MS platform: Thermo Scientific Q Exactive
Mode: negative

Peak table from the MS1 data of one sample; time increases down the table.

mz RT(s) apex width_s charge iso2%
180.932 938 1.1e5 5 - -
215.015 938 8.8e4 6 - -
720.949 938 8.0e4 5 - -
347.989 938 7.3e4 3 - -
786.920 938 7.1e4 4 - -
117.075 938 5.5e4 10 - -
130.060 938 3.8e4 3 - -
73.029 938 3.7e5 17 - -
434.948 938 2.2e5 13 - -
100.009 938 2.0e5 16 - -
299.006 938 1.2e5 31 - -
98.974 938 1.1e5 14 - -
235.181 938 9.7e4 6 - -
494.969 938 8.7e4 6 - -
74.023 938 8.2e4 42 - -
200.023 938 8.0e4 3 - -
365.031 938 7.5e4 9 - -
121.021 938 5.9e4 5 - -
659.951 938 5.3e4 5 - -
221.154 938 5.0e4 6 - -
283.023 938 4.6e4 6 - -
196.994 939 3.7e5 7 - -
516.951 939 2.3e5 10 - -
638.946 939 1.3e5 6 - -
451.982 939 6.6e4 7 - -
168.066 939 6.1e4 6 - -
90.019 939 5.7e4 3 - -
117.055 939 4.9e4 5 - -
138.019 940 2.3e5 19 - -
104.035 940 1.3e5 5 - -
141.123 940 7.8e4 6 - -
262.955 940 7.3e4 18 - -
622.915 940 7.1e4 7 - -
82.003 940 6.5e4 4 - -
154.947 940 2.4e5 9 - -
352.945 940 2.2e5 17 - -
313.171 940 6.9e4 20 - -
140.910 940 6.1e4 10 - -
101.010 940 5.9e4 6 - -
178.983 940 4.7e4 5 - -
248.071 940 4.7e4 4 - -
257.015 940 4.4e4 4 - -
205.974 940 4.2e4 9 - -
224.165 941 4.1e5 8 1 -
147.946 941 1.6e5 11 - -
232.979 941 9.0e4 11 - -
219.175 941 5.0e4 7 - -
103.956 941 3.9e4 3 - -
278.000 941 2.5e5 3 - -
141.036 941 2.4e5 3 - -
235.953 941 1.9e5 6 - -
255.233 941 1.7e5 153 - -
98.975 941 1.2e5 6 - -
355.977 941 1.0e5 4 - -
173.957 941 7.1e4 3 - -
162.939 941 6.1e4 3 - -
320.047 941 5.6e4 3 - -
131.044 941 4.8e4 5 - -
246.857 941 3.9e4 6 - -
172.957 942 4.2e5 9 - -
258.986 942 1.6e5 12 - -
148.969 942 1.5e5 6 - -
313.930 942 1.1e5 3 - -
132.923 942 9.9e4 9 - -
147.962 942 7.2e4 6 - -
130.060 942 6.9e4 5 - -
293.999 942 6.3e4 6 - -
136.052 942 5.9e4 7 - -
103.022 942 5.4e4 3 - -
189.012 942 5.0e4 2 - -
232.924 942 4.8e4 6 - -
556.943 942 4.3e4 9 - -
256.961 942 4.1e4 5 - -
197.993 942 4.0e4 6 - -
487.930 942 4.0e4 4 - -
314.930 942 3.9e4 2 - -
167.071 942 3.8e4 6 - -
101.981 942 3.6e5 7 - -
260.998 942 2.6e5 22 - -
270.942 942 1.9e5 43 - -
381.009 942 6.4e4 7 - -
126.950 942 5.8e4 7 - -
119.947 942 4.1e4 6 - -
250.144 942 3.9e4 8 - -
540.912 942 3.9e4 3 - -
113.993 942 3.8e4 6 - -
152.035 943 6.0e4 14 - -
239.039 943 5.8e4 7 - -
474.940 943 5.2e4 22 - -
135.945 943 4.9e4 6 - -
166.993 943 3.8e4 7 - -
115.040 944 2.7e5 19 - -
283.028 944 1.2e5 35 - -
135.971 944 9.0e4 9 - -
98.975 944 6.5e4 5 - -
99.926 944 1.3e5 4 - -
115.920 944 1.2e5 11 - -
82.003 944 7.6e4 4 - -
156.997 944 6.1e4 4 - -
236.952 945 3.2e5 6 - -
89.024 945 3.1e5 17 - -
117.928 945 2.7e5 4 - -
140.997 945 2.3e5 2 - -
160.935 945 1.4e5 6 - -
114.934 945 1.3e5 9 - -
140.992 945 1.2e5 3 - -
96.976 945 1.2e5 73 - -
195.905 945 7.6e4 6 - -
159.939 945 1.2e5 7 - -
118.927 945 6.4e4 10 - -
237.952 945 5.1e4 6 - -
156.944 945 4.1e4 13 - -
162.960 946 1.1e5 48 - -
142.012 946 6.4e4 6 - -
130.060 946 5.1e4 10 - -
458.909 946 4.5e4 3 - -
85.999 946 1.9e5 8 - -
174.934 947 5.2e4 6 - -
392.938 948 6.4e4 14 - -
157.994 948 5.6e4 27 - -
77.015 948 5.6e4 5 - -
141.049 948 5.0e4 3 - -
134.973 948 3.8e4 27 - -
104.035 949 9.7e4 34 - -
186.103 949 9.2e4 44 - -
115.040 950 2.7e5 4 - -
99.038 950 5.6e4 15 - -
126.951 950 3.9e4 8 - -
85.999 951 2.3e5 5 - -
100.985 951 1.3e5 37 - -
352.006 951 3.9e4 15 - -
147.022 952 4.2e4 6 - -
144.045 952 3.9e4 10 - -
127.897 953 1.0e5 56 - -
77.015 953 5.3e4 6 - -
121.014 953 3.9e4 9 - -
116.934 954 3.7e5 129 - -
144.975 954 8.9e4 40 - -
125.899 954 1.9e5 58 - -
376.906 954 6.2e4 39 - -
140.999 954 4.4e4 19 - -
283.264 955 9.0e4 35 - -
141.041 955 7.7e4 5 - -
141.004 956 1.3e5 4 - -
131.035 956 6.3e4 74 - -
347.885 956 3.9e4 9 - -
125.900 957 2.5e5 57 - -
130.060 957 4.9e4 3 - -
294.903 957 6.6e4 30 - -
400.867 957 5.7e4 19 - -
147.022 958 5.1e4 8 - -
105.038 959 2.0e5 3 - -
155.065 959 4.6e4 4 - -
98.975 959 4.8e4 6 - -
188.905 960 7.4e4 34 - -
146.909 960 5.1e4 11 - -
143.991 961 2.9e5 67 - -
188.939 961 6.2e4 53 - -
130.060 961 4.9e4 7 - -
183.069 962 5.5e4 62 - -
334.896 962 4.5e4 36 - -
121.014 962 3.9e4 18 - -
228.931 963 8.4e4 42 - -
145.970 964 7.4e4 74 - -
77.015 964 4.9e4 8 - -
155.065 964 4.1e4 5 - -
146.908 965 5.5e4 20 - -
99.037 965 4.0e4 8 - -
310.935 966 9.0e4 48 - -
146.909 967 5.4e4 14 - -
155.065 967 4.8e4 7 - -
162.893 967 4.1e4 46 - -
215.837 968 1.5e5 43 - -
211.882 968 5.9e4 27 - -
147.023 968 5.3e4 5 - -
77.015 969 5.0e4 4 - -
217.835 970 5.8e4 41 - -
147.022 972 5.7e4 5 - -
98.972 973 1.4e5 27 - -
237.953 975 4.3e4 21 - -
136.892 977 1.5e5 28 - -
135.895 977 5.4e4 25 - -
236.952 977 3.1e5 16 - -
195.905 977 9.6e4 19 1 -
272.883 977 6.9e4 15 - -
96.960 977 6.5e4 72 - -
147.023 977 5.2e4 13 - -
155.065 978 4.7e4 7 - -
140.963 979 4.0e5 4 - -
140.963 981 4.0e5 7 - -
155.065 982 6.0e4 8 - -
241.012 984 4.8e4 61 - -
141.070 985 3.2e5 8 - -
140.964 987 1.8e5 8 - -
239.039 988 1.5e5 25 1 -
271.998 989 1.3e5 120 - -
155.065 990 5.9e4 3 - -
155.065 993 6.1e4 10 - -
147.022 998 4.4e4 6 - -
146.909 1001 4.6e4 5 - -
272.883 1004 5.8e4 58 - -
140.963 1005 2.1e5 14 - -
365.051 1005 8.5e4 92 - -
141.070 1006 1.9e5 9 - -
147.022 1006 5.4e4 7 - -
146.910 1007 4.5e4 6 - -
270.003 1008 3.5e5 117 - -
156.998 1010 9.6e4 64 - -
147.023 1011 5.7e4 7 - -
155.065 1012 6.1e4 14 - -
146.908 1012 5.8e4 37 - -
211.882 1014 4.9e4 45 - -
156.998 1017 9.5e4 7 - -
147.022 1018 5.9e4 14 - -
282.957 1020 4.6e4 50 - -
155.065 1023 5.8e4 7 - -
141.070 1027 1.4e5 3 - -
155.063 1027 3.9e4 18 - -
140.964 1031 1.3e5 6 - -
260.975 1034 4.2e4 48 - -
156.998 1034 1.2e5 34 - -
140.964 1036 1.2e5 10 - -
155.065 1036 6.2e4 18 - -
147.023 1039 5.3e4 14 - -
147.022 1045 4.8e4 7 - -
155.065 1047 7.3e4 3 - -
141.070 1048 1.2e5 7 - -
195.086 1048 8.2e4 37 - -
147.022 1048 4.5e4 7 - -
155.063 1048 4.1e4 13 - -
178.059 1051 4.4e4 37 - -
277.089 1051 3.8e4 28 - -
141.070 1051 1.1e5 8 - -
155.065 1052 8.3e4 5 - -
239.039 1053 1.3e5 30 - -
104.035 1053 4.8e4 26 - -
255.107 1054 2.8e5 35 - -
369.198 1054 5.5e4 27 - -
147.022 1054 4.2e4 4 - -
132.086 1054 1.3e5 35 - -
173.031 1054 9.4e4 4 - -
145.153 1056 1.8e5 8 - -
140.963 1056 1.1e5 8 - -
173.032 1056 9.9e4 5 - -
156.998 1057 1.2e5 66 - -
248.072 1057 5.0e4 54 - -
145.043 1058 1.6e5 9 - -
140.964 1058 1.0e5 5 - -
217.057 1059 1.2e5 43 - -
93.046 1059 4.6e4 37 - -
104.035 1059 4.2e4 4 - -
145.154 1060 2.0e5 6 1 -
173.176 1060 9.5e4 8 - -
347.216 1060 5.1e4 24 - -
185.090 1060 5.0e4 33 - -
147.022 1060 4.1e4 10 - -
227.101 1061 3.5e5 33 1 -
230.075 1061 1.6e5 30 - -
174.101 1061 1.2e5 34 1 -
398.123 1061 4.4e4 40 - -
241.086 1061 9.6e4 32 - -
319.063 1061 6.8e4 34 - -
341.191 1062 7.8e4 27 1 -
258.082 1063 1.0e5 35 - -
196.994 1063 2.2e5 81 - -
131.035 1063 6.2e4 4 - -
173.178 1063 5.8e4 11 - -
236.100 1063 5.6e4 39 - -
104.035 1063 4.9e4 4 - -
156.077 1064 2.0e5 37 1 -
140.963 1064 1.0e5 6 - -
173.031 1064 9.3e4 11 - -
155.065 1064 7.9e4 4 - -
154.940 1064 4.5e4 6 - -
146.095 1064 1.1e5 33 1 -
131.035 1067 6.2e4 3 - -
104.035 1067 4.1e4 4 - -
145.043 1069 1.6e5 3 - -
173.032 1069 7.3e4 3 - -
154.940 1069 3.9e4 3 - -
104.035 1073 4.2e4 7 - -
155.065 1073 6.4e4 3 - -
320.047 1076 1.5e5 74 - -
293.063 1076 6.5e4 59 - -
155.065 1076 6.0e4 7 - -
265.057 1078 8.7e4 63 - -
145.043 1079 1.1e5 5 - -
145.154 1080 1.5e5 8 - -
140.964 1085 8.8e4 10 - -
155.065 1087 4.6e4 8 - -
96.939 1093 5.9e4 8 - -
154.940 1093 3.9e4 8 - -
187.128 1094 3.8e4 11 - -
141.071 1098 6.2e4 3 - -
97.000 1098 5.2e4 8 - -
355.978 1098 7.1e4 70 - -
279.000 1099 5.5e4 103 - -
96.939 1102 6.4e4 10 - -
154.940 1102 3.9e4 13 - -
141.071 1104 5.2e4 4 - -
145.043 1108 4.4e4 5 - -
96.939 1108 7.1e4 3 - -
140.964 1108 6.2e4 5 - -
154.941 1108 3.9e4 5 - -
97.000 1114 7.8e4 10 - -
140.964 1115 5.9e4 5 - -
279.997 1117 4.1e4 99 - -
214.131 1118 3.9e4 11 - -
140.963 1119 5.8e4 7 - -
154.940 1119 3.9e4 7 - -
96.960 1124 3.8e4 11 - -
96.939 1126 7.8e4 8 - -
140.964 1127 5.9e4 11 - -
96.960 1133 5.1e4 15 - -
